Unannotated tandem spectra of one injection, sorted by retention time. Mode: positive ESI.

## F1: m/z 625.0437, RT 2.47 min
over 60%: m/z 622.0292
25 to 60%: m/z 623.0316
5 to 25%: m/z 477.9899, 540.0068
up to 5%: m/z 393.9719, 413.9770, 455.9860, 475.9927, 541.0099, 558.0197

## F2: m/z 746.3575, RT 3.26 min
over 60%: m/z 746.3599
25 to 60%: m/z 217.1349, 244.1658, 682.3608
5 to 25%: m/z 167.0799, 195.0745, 218.1386, 226.1194, 226.1482, 245.1278, 245.1688, 259.0787, 328.1329, 356.1076, 356.1289, 391.2307, 403.1986, 411.1924, 426.0606, 475.1967, 488.2922, 503.2042, 599.6874, 644.0106, 683.3605, 705.9673, 706.0020, 713.9794, 731.3455
up to 5%: m/z 292.1337, 353.0287, 412.2057, 471.0869, 476.2083, 602.0284, 622.0615

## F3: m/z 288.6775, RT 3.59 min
over 60%: m/z 110.0715, 223.1561
25 to 60%: m/z 178.1335
5 to 25%: m/z 75.9314, 91.0535, 93.0446, 110.0464, 111.0714, 116.0716, 119.0600, 126.0829, 138.0661, 149.1050, 155.0979, 176.1200, 179.1377, 193.1267, 205.1404, 206.1318, 220.1443, 234.1284, 239.1592, 251.1466, 268.2205
up to 5%: m/z 83.0607, 95.0593, 179.0225, 188.9729, 221.1459, 230.9632

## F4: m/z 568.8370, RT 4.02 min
over 60%: m/z 230.1138
25 to 60%: m/z 226.1201, 468.2466
5 to 25%: m/z 115.0881, 129.1023, 133.0616, 198.1243, 213.0876, 215.1437, 227.1182, 231.1192, 339.2018, 440.2600, 469.2451
up to 5%: m/z 157.0637, 183.1500, 197.1276, 209.0923, 210.1598, 228.1207, 243.1425, 329.2061, 340.2032, 342.2123, 342.2385, 356.2198, 372.2005, 422.2364, 442.2980, 450.1621, 453.2671, 467.2557, 553.3196, 554.3361, 566.3802, 567.2972

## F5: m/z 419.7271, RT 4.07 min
over 60%: m/z 155.0816, 183.1520, 230.1118
25 to 60%: m/z 213.0819, 217.1351, 245.1273, 337.2219
5 to 25%: m/z 133.0591, 136.0737, 138.1337, 146.0585, 154.9979, 176.9854, 184.1577, 188.0728, 197.1309, 214.1194, 218.1426, 224.1426, 231.1166, 240.1491, 240.1736, 241.1758, 252.1318, 257.1303, 269.1593, 284.1373, 285.1922, 302.1393, 303.1392, 338.2252, 342.1171, 365.2162, 371.2054, 381.1968, 399.2030

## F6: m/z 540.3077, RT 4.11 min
over 60%: m/z 200.1389, 215.1408
25 to 60%: m/z 155.1138
5 to 25%: m/z 86.0946, 141.1015, 167.1178, 183.1130, 183.1518, 193.1268, 195.1203, 199.1320, 201.1441, 211.1420, 212.1426, 216.1430, 230.1131, 251.1389, 269.1546, 286.1479, 308.1962, 310.6737, 312.1932, 316.1859, 328.0645, 336.0792, 341.2003, 345.1986, 373.2354, 391.2307, 392.2343, 409.2502, 426.2695, 460.2724, 519.2941, 520.2969, 537.3041

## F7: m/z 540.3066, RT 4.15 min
over 60%: m/z 200.1390, 215.1392
5 to 25%: m/z 84.0453, 110.0906, 141.0992, 183.1112, 183.1481, 184.1130, 195.1111, 201.1421, 211.1462, 212.1000, 212.1418, 216.1419, 228.1370, 229.1325, 230.1129, 294.1764, 308.1983, 309.1542, 311.2103, 312.1911, 379.2188, 391.2341, 396.2228, 409.2473, 427.2700, 491.2924, 509.3194, 537.3066
up to 5%: m/z 314.1612, 325.1994, 395.2397, 410.2009, 423.2488, 440.2531

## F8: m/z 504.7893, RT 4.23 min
over 60%: m/z 230.1131
25 to 60%: m/z 197.1295, 213.0854, 226.1179, 339.2046, 468.2443
5 to 25%: m/z 115.0847, 133.0611, 136.0742, 169.1361, 198.1288, 214.1545, 225.1239, 227.1248, 231.1196, 294.1753, 307.1760, 325.1869, 340.1975, 371.1931, 410.2766, 438.2715, 439.2853, 440.2126, 440.2693, 441.2498, 451.2188, 455.2868, 469.2469, 470.2507
up to 5%: m/z 139.9466, 243.1394, 253.1557, 308.1465, 356.2178, 486.2728

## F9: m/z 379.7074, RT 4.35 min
over 60%: m/z 217.1347
25 to 60%: m/z 169.0988, 183.1111, 199.1068, 227.1000, 229.1196, 245.1298
5 to 25%: m/z 115.0907, 118.0873, 120.0796, 141.1006, 143.1174, 146.0993, 169.1290, 171.1137, 218.1380, 240.1683, 245.1663, 246.1311, 268.1627, 273.1549, 288.1636, 298.1694, 344.1783, 345.1889
up to 5%: m/z 103.0639, 174.1289, 183.0004, 218.1180, 219.1397, 230.1225, 238.0921, 242.0993, 268.1312, 270.1627, 278.1450

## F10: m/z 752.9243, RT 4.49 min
over 60%: m/z 215.1393
25 to 60%: m/z 340.1644, 453.2465
5 to 25%: m/z 202.1113, 213.0983, 216.1360, 226.1171, 230.1146, 280.1795, 297.1531, 298.1726, 316.1854, 341.1694, 357.1892, 391.2224, 409.2488, 425.2533, 426.2906, 519.2945, 522.2726, 523.2855, 527.2830, 537.3107, 545.7973, 594.3544, 610.3563, 620.3419, 625.3655, 626.3596, 635.3528, 636.3316, 638.3027, 638.3614, 653.3097, 653.3696, 654.3558

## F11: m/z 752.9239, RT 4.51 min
over 60%: m/z 215.1398, 340.1613
25 to 60%: m/z 453.2440
5 to 25%: m/z 129.0543, 173.1278, 185.0943, 198.1237, 216.1431, 226.1176, 230.1123, 243.1091, 308.2005, 316.1858, 331.1582, 341.1625, 357.1890, 391.2298, 409.2434, 422.2387, 425.2473, 426.2428, 440.2466, 454.2505, 522.3094, 523.2541, 523.2991, 540.2740, 610.3598, 620.3453, 635.3620, 636.2885, 636.3439, 637.3318, 638.3481, 653.3625, 654.3697

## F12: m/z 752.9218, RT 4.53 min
over 60%: m/z 215.1393
25 to 60%: m/z 226.1201, 340.1596
5 to 25%: m/z 155.0821, 201.1258, 216.1415, 230.1119, 243.1096, 298.1791, 316.1854, 341.1710, 357.1906, 382.2297, 391.2366, 408.2194, 409.1796, 409.2429, 410.2456, 425.2480, 453.2445, 471.2182, 522.2607, 537.3035, 540.2731, 540.2988, 545.2755, 610.3499, 620.3412, 622.0301, 635.3541, 636.3409, 638.3505, 639.3492, 653.3604, 654.3608, 695.9575

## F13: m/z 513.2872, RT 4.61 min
over 60%: m/z 245.1145
25 to 60%: m/z 217.1332, 342.1815, 455.2640
5 to 25%: m/z 120.0795, 126.0548, 167.1183, 171.1487, 181.0987, 195.1110, 199.1435, 209.0922, 227.1013, 233.1664, 246.1182, 306.1472, 343.1792, 358.2115, 359.2159, 375.2368, 427.2715, 456.2647, 472.2888, 486.2764
up to 5%: m/z 121.0844, 214.1364, 218.1338, 247.1223, 261.1554, 292.1612, 314.1821, 330.2284, 356.1635, 425.2216, 428.2810, 458.2715

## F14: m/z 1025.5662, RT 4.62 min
over 60%: m/z 827.4304, 1025.5647
25 to 60%: m/z 583.3223, 781.4619, 828.4322
5 to 25%: m/z 245.1121, 355.1635, 356.1531, 373.1726, 455.2644, 584.3286, 653.4045, 782.4609, 829.4274
up to 5%: m/z 148.0580, 296.2050, 342.1775, 427.2689, 456.2711, 472.2910, 473.2967, 486.2693, 555.3251, 654.4025, 682.3809, 730.3741, 753.4613, 783.4630, 810.4025, 830.4404

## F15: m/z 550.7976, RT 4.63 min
over 60%: m/z 230.1148
25 to 60%: m/z 136.0736, 155.0800, 183.1480, 217.1372, 231.1167, 245.1313, 337.2229, 399.1977
5 to 25%: m/z 115.0846, 133.0627, 160.0425, 185.1447, 213.0876, 214.0923, 222.9078, 232.1214, 233.1266, 235.1452, 236.1458, 240.1683, 251.1250, 252.1320, 254.1522, 263.1450, 323.1365, 338.2209, 340.1161, 365.2172, 366.2175, 371.2092, 400.2133, 484.2923, 498.2735, 512.2800, 520.7124

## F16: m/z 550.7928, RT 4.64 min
over 60%: m/z 230.1140
25 to 60%: m/z 155.0803, 337.2246
5 to 25%: m/z 136.0763, 169.1335, 172.1086, 183.1510, 211.1435, 213.0871, 217.1330, 231.1155, 235.1443, 240.1693, 245.1266, 252.1357, 263.1377, 338.2250, 365.2186, 366.2239, 399.2074, 464.2793
up to 5%: m/z 116.0733, 133.0544, 184.1554, 188.1698, 224.1613, 233.1275, 236.1464, 246.1256, 269.1655, 331.1934, 360.2023, 367.2346, 371.2042, 400.1939, 496.2567

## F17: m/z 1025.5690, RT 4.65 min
over 60%: m/z 827.4290, 1025.5686
25 to 60%: m/z 583.3237, 781.4588, 828.4311
5 to 25%: m/z 342.1813, 373.1734, 455.2645, 584.3254, 653.3969, 682.4007, 782.4634, 829.4405
up to 5%: m/z 199.1430, 245.1150, 296.1933, 355.1632, 427.2783, 456.2774, 472.2888, 486.2672, 540.3232, 555.3372, 654.4102, 730.3755, 783.4774, 810.4234, 827.3160

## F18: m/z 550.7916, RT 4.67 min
over 60%: m/z 230.1130
25 to 60%: m/z 136.0759, 155.0816, 183.1492, 217.1344, 337.2234
5 to 25%: m/z 133.0593, 213.0881, 224.1408, 231.1196, 235.1410, 240.1687, 241.1695, 245.1293, 246.1338, 252.1336, 263.1394, 268.1674, 285.1956, 302.1536, 338.2272, 365.2185, 366.2197, 399.2017
up to 5%: m/z 127.0826, 218.1403, 233.1248, 236.1410, 253.1445, 269.1665, 360.1967, 367.2158, 408.1973, 462.2685, 512.2868, 548.0531

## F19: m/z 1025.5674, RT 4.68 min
over 60%: m/z 827.4325, 1025.5706
25 to 60%: m/z 781.4642, 828.4314
5 to 25%: m/z 209.0926, 342.1804, 373.1690, 455.2594, 456.2734, 472.2959, 583.2914, 583.3284, 584.3229, 653.3978, 731.3835, 782.4552, 783.4499, 829.4335, 830.4285
up to 5%: m/z 164.0631, 301.1463, 314.1886, 431.1571, 453.2122, 569.7847, 570.3085, 585.3286, 618.6706, 654.3985, 703.3516, 741.7027, 767.0581, 828.3192, 864.0229, 874.1572, 878.5123

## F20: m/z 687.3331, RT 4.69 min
over 60%: m/z 229.1546
25 to 60%: m/z 212.1041, 217.0826
5 to 25%: m/z 120.0790, 167.0809, 185.0941, 189.0872, 230.1569, 235.0995, 264.1352, 288.1167, 309.1457, 312.1205, 314.1517, 332.1581, 351.1418, 440.2534, 441.2480, 472.2046, 516.2095, 534.2187, 535.2328, 536.2236, 629.2997, 647.2989
up to 5%: m/z 157.0611, 171.0788, 183.1478, 270.1131, 292.1267, 488.2142, 517.2175, 602.0131, 605.2582, 619.2781, 622.0211

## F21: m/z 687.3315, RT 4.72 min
over 60%: m/z 229.1541
25 to 60%: m/z 212.1053, 217.0824
5 to 25%: m/z 167.0831, 169.0968, 171.0798, 184.1071, 185.0938, 189.0920, 195.0808, 201.1234, 202.1201, 213.1195, 230.1548, 235.1044, 267.1333, 309.1432, 325.1914, 332.1581, 343.2020, 385.1686, 419.1916, 423.2281, 440.2516, 516.2271, 534.2212, 535.2228, 602.2637, 605.2565, 648.3083
up to 5%: m/z 288.1062, 310.1583, 314.1515, 498.2028, 619.2961, 647.2931

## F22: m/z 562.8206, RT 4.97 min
over 60%: m/z 171.1487, 199.1077, 227.1026, 245.1283, 342.1816, 344.1815, 455.2643
25 to 60%: m/z 120.0807, 195.1138, 199.1437, 217.1333, 229.1181, 427.2727, 456.2697, 472.2939
5 to 25%: m/z 167.1165, 209.0884, 228.1107, 242.1536, 246.1307, 247.1292, 292.1677, 326.1741, 343.1867, 345.1835, 358.2132, 359.2123, 375.2355, 428.2673, 453.2124, 473.2920, 486.2684, 487.2734, 554.3327, 555.3320, 556.3267

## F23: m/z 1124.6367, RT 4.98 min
over 60%: m/z 781.4598, 926.4976, 1124.6357
25 to 60%: m/z 583.3257, 927.5016
5 to 25%: m/z 342.1819, 344.1807, 455.2678, 472.2418, 584.3284, 653.4025, 782.4646, 783.4655, 928.5065
up to 5%: m/z 199.1428, 229.1157, 296.1967, 343.1850, 427.2648, 454.2344, 473.2412, 473.2979, 486.2606, 555.3328, 585.3297, 654.4047, 682.3999, 683.3936, 809.3998, 827.4315, 829.4521, 909.4821, 926.3801, 929.5026

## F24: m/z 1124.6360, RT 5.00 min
over 60%: m/z 926.5002, 1124.6349
25 to 60%: m/z 583.3240, 781.4625, 927.5005
5 to 25%: m/z 342.1803, 344.1812, 455.2612, 472.2413, 584.3262, 653.4005, 782.4627, 928.5035
up to 5%: m/z 199.1432, 229.1196, 314.1844, 343.1837, 453.2137, 454.2333, 456.2581, 472.2916, 554.3466, 555.3343, 585.3215, 654.4170, 783.4736, 809.4100, 827.4292, 909.4786, 929.5036

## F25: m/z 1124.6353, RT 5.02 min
over 60%: m/z 926.4974, 1124.6356
25 to 60%: m/z 583.3212, 781.4609, 927.5043
5 to 25%: m/z 342.1792, 344.1858, 454.2283, 456.2803, 472.2374, 472.2969, 555.3331, 556.3632, 584.3262, 653.4017, 782.4650, 928.5158
up to 5%: m/z 242.1515, 343.1945, 455.2220, 455.2588, 486.2669, 584.2573, 654.3756, 682.3896, 783.4692, 809.4257, 829.4493, 830.4359, 836.1589, 854.8223, 909.4719, 926.3840, 926.6656, 927.5905, 1106.6317

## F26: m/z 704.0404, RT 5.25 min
over 60%: m/z 644.0098
25 to 60%: m/z 645.0203
5 to 25%: m/z 116.0617, 137.1799, 147.1103, 159.0534, 183.1549, 186.1207, 222.8875, 245.1235, 267.1092, 275.2129, 307.1613, 315.9236, 318.9699, 406.8368, 415.3329, 447.9815, 464.9378, 490.2100, 507.1770, 511.6849, 526.2681, 532.7462, 597.6873, 601.2568, 602.0266, 622.0449, 639.8441, 643.8798, 643.9396, 644.2558, 644.9380, 685.9667, 696.9166

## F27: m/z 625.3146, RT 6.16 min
over 60%: m/z 622.0428
25 to 60%: m/z 623.0415
5 to 25%: m/z 540.0140
up to 5%: m/z 393.9734, 455.9614, 455.9920, 476.0008, 478.0037, 539.9462, 541.0209, 558.0355

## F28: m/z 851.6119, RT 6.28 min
over 60%: m/z 551.4993
25 to 60%: m/z 552.5009, 851.6034
5 to 25%: m/z 283.1055, 301.1140, 552.4472, 553.4957
up to 5%: m/z 95.0768, 127.1481, 163.0400, 165.1442, 196.1049, 249.1809, 284.0883, 299.0556, 302.1110, 327.2940, 341.0277, 355.0696, 393.0685, 549.4813, 551.4225, 551.6309, 551.7018, 812.0110

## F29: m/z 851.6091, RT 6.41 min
over 60%: m/z 355.0689, 551.4980
25 to 60%: m/z 552.5012
5 to 25%: m/z 149.0414, 223.0591, 225.0437, 267.0067, 281.0494, 285.0032, 299.0633, 301.1142, 302.0582, 341.0122, 342.0165, 343.0126, 356.0636, 357.0663, 359.0292, 360.0177, 371.0887, 372.1135, 373.1095, 429.0824, 430.0786, 445.1156, 553.5060, 851.6006
up to 5%: m/z 125.1278, 222.0874, 224.0609, 299.2530, 300.0575, 355.0199, 361.0318, 408.0412, 415.0291

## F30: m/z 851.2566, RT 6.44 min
over 60%: m/z 355.0690, 551.5071
25 to 60%: m/z 225.0457, 371.1001, 430.0960, 552.5139
5 to 25%: m/z 149.0378, 167.0603, 223.0666, 224.9921, 266.9991, 281.0423, 284.9680, 285.0199, 299.0633, 301.0624, 301.1222, 341.0124, 342.0153, 343.0223, 355.0113, 356.0250, 356.0762, 357.0715, 359.0364, 361.0283, 371.0614, 372.1065, 373.0927, 375.0959, 415.0394, 429.0237, 429.1004, 445.1059, 446.1302, 553.5079

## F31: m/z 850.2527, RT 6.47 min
over 60%: m/z 355.0697
25 to 60%: m/z 299.0613, 356.0657, 359.0232, 371.0978, 429.0839, 551.5009
5 to 25%: m/z 149.0459, 221.0850, 223.0631, 224.0660, 225.0412, 267.0015, 281.0508, 285.0108, 286.0085, 287.0117, 297.0791, 300.0644, 301.0560, 301.1144, 341.0187, 357.0724, 358.0762, 358.9647, 360.0272, 372.1053, 415.0359, 430.0916, 431.0944, 445.1223, 551.4465, 552.5059
up to 5%: m/z 298.0760, 361.0168, 429.0290

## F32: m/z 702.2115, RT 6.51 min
over 60%: m/z 299.0630, 355.0698
25 to 60%: m/z 223.0645, 356.0710, 359.0263, 371.1001
5 to 25%: m/z 167.0535, 207.0318, 208.0324, 224.0647, 225.0466, 239.0922, 266.9998, 267.9987, 281.0488, 283.0387, 285.0081, 286.0036, 297.0802, 300.0615, 301.0620, 341.0182, 342.0176, 344.9788, 357.0679, 360.0277, 372.1011, 373.0868, 429.0896, 430.0891, 431.0868, 445.1187, 446.1202
up to 5%: m/z 149.0469, 343.0005, 415.0366

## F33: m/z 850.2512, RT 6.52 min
over 60%: m/z 355.0678
25 to 60%: m/z 299.0620, 356.0711, 359.0268, 371.1019
5 to 25%: m/z 149.0429, 167.0530, 223.0654, 225.0431, 226.0451, 281.0526, 285.0084, 297.0829, 300.0609, 301.0661, 301.1172, 341.0166, 357.0641, 360.0302, 361.0248, 372.1034, 373.0921, 415.0368, 429.0856, 430.0878, 445.1180, 446.1189, 551.5055
up to 5%: m/z 224.0662, 239.0938, 267.0002, 282.0534, 286.0077, 342.0201, 343.0230, 431.0845

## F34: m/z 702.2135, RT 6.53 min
over 60%: m/z 355.0724
25 to 60%: m/z 223.0651, 299.0641, 356.0725, 359.0289, 429.0865
5 to 25%: m/z 149.0460, 167.0547, 224.0658, 225.0447, 226.0452, 266.9975, 281.0527, 285.0095, 286.0125, 297.0863, 300.0656, 341.0213, 343.0186, 357.0684, 360.0293, 371.1021, 372.1035, 373.0933, 430.0920, 445.1172, 446.1219
up to 5%: m/z 207.0320, 227.0380, 282.0492, 301.0662, 303.0185, 342.0159, 361.0318, 431.0906, 447.1142

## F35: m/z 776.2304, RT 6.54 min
over 60%: m/z 355.0708
25 to 60%: m/z 223.0656, 299.0635, 341.0177, 356.0737, 359.0283
5 to 25%: m/z 149.0475, 167.0526, 224.0663, 225.0432, 226.0449, 266.9984, 281.0494, 282.0548, 285.0084, 286.0151, 297.0777, 300.0537, 326.9630, 342.0197, 357.0659, 358.9889, 360.0309, 361.0351, 371.0550, 371.1118, 372.0992, 373.0873, 373.1081, 415.0373, 429.0877, 430.0934
up to 5%: m/z 283.0473, 301.0533, 429.0279, 431.1306

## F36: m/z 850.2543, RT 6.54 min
over 60%: m/z 355.0709
25 to 60%: m/z 223.0640, 299.0609, 356.0747, 359.0299, 371.1003, 551.5001
5 to 25%: m/z 225.0375, 266.9987, 281.0524, 285.0098, 286.0071, 297.0786, 300.0569, 303.0146, 341.0189, 342.0206, 357.0627, 358.0668, 360.0307, 372.0992, 373.0809, 415.0348, 429.0862, 430.0857, 431.0829, 445.1167, 446.1142, 503.1024, 552.4974
up to 5%: m/z 224.0689, 268.9864, 298.0840, 301.1118, 344.0203, 429.0408

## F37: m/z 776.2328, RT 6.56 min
over 60%: m/z 355.0697
25 to 60%: m/z 223.0637, 299.0609, 356.0720, 371.1011
5 to 25%: m/z 149.0466, 167.0545, 224.0637, 225.0446, 266.9976, 281.0513, 282.0503, 285.0087, 286.0112, 297.0830, 300.0616, 341.0178, 342.0177, 343.0100, 357.0690, 359.0302, 360.0296, 361.0214, 372.0999, 373.0797, 429.0869, 430.0917, 431.0854, 445.1135
up to 5%: m/z 207.0325, 226.0405, 239.0947, 298.0867, 415.0259, 416.0387, 446.1202

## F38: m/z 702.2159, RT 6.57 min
over 60%: m/z 355.0708
25 to 60%: m/z 223.0639, 285.0084, 299.0634, 341.0196, 356.0699, 359.0252
5 to 25%: m/z 147.0652, 149.0446, 167.0589, 207.0331, 224.0584, 225.0449, 226.0428, 266.9976, 281.0533, 282.0552, 283.0466, 286.0093, 297.0794, 300.0656, 301.0576, 342.0172, 357.0680, 358.0739, 360.0269, 361.0282, 371.0745, 371.1016, 372.0997, 415.0414, 429.0887, 430.0912, 431.0844, 445.1194, 446.1143

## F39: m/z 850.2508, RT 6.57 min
over 60%: m/z 355.0693
25 to 60%: m/z 299.0609, 371.0982, 429.0848
5 to 25%: m/z 223.0628, 224.0640, 225.0446, 281.0513, 285.0092, 297.0846, 341.0164, 356.0662, 357.0645, 359.0293, 360.0301, 372.1003, 373.0885, 430.0950, 445.1199, 551.5015, 552.5182
up to 5%: m/z 167.0558, 207.0318, 227.0382, 239.0950, 268.9874, 282.0436, 283.0466, 300.0647, 301.1107, 343.0152, 358.0583, 415.0367, 431.0929, 446.1196, 505.1043

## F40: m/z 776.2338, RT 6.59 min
over 60%: m/z 355.0717
25 to 60%: m/z 223.0633, 299.0626, 341.0178, 356.0711, 359.0275, 371.1006
5 to 25%: m/z 167.0560, 225.0459, 239.0950, 267.0032, 281.0505, 282.0549, 285.0129, 286.0094, 287.0078, 297.0859, 300.0645, 301.0560, 342.0245, 357.0664, 360.0300, 361.0245, 372.1002, 373.0974, 415.0342, 429.0883, 430.0887, 445.1189
up to 5%: m/z 149.0414, 207.0300, 224.0611, 283.0542, 343.0073, 416.0379, 446.1273

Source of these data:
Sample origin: Staphylococcus aureus
Acquired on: impact
Study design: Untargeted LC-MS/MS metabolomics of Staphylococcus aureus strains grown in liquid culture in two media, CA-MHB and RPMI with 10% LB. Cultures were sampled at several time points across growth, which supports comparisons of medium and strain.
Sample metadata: medium: CA-MHB; time: 2.0 h; method: positive polarity, MS2; strain: LAC
Dataset: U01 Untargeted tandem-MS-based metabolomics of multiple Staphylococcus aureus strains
